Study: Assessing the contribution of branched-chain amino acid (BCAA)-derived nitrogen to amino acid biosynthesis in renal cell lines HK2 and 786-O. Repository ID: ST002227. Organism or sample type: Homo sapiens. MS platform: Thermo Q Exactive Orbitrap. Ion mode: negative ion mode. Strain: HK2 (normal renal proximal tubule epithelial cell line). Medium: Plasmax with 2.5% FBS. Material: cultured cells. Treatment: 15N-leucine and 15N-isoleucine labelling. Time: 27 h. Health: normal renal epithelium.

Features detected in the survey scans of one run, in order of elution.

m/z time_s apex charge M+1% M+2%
174.954 917 1.8e5 - - -
125.900 917 1.5e5 - - -
99.925 917 1.3e5 - - -
521.982 917 1.2e5 1 23 -
154.947 919 5.1e5 - - -
96.977 919 2.3e5 - - -
155.946 919 6.6e4 - - -
233.923 919 6.1e4 - - -
232.924 920 3.6e5 - - -
143.915 920 2.2e5 - - -
83.036 920 5.2e4 - - -
94.993 922 4.4e5 - - -
262.144 922 5.5e4 - - -
146.965 923 6.4e5 - - -
78.919 923 1.8e5 - - -
219.163 923 7.5e4 - - -
121.029 924 6.7e5 - - -
103.999 924 2.0e5 - - -
138.019 926 5.7e5 - - -
107.934 926 2.5e5 - - -
96.960 926 1.1e5 - - -
219.186 928 7.6e4 - - -
94.993 930 4.4e5 - - -
281.150 930 1.2e5 1 18 -
102.056 931 2.4e5 - - -
76.970 931 2.1e5 - - -
156.942 934 4.9e5 - - -
95.980 935 3.4e5 - - -
80.917 936 2.3e5 - - -
125.900 936 1.5e5 - - -
107.934 937 3.3e5 - - -
105.936 940 7.0e5 - - -
125.900 940 1.5e5 - - -
87.008 940 1.3e5 - - -
143.107 941 8.5e5 - - -
84.009 941 6.1e5 - - -
452.808 941 5.1e4 - - -
138.019 943 5.3e5 - - -
105.936 944 6.7e5 - - -
154.947 944 4.5e5 - - -
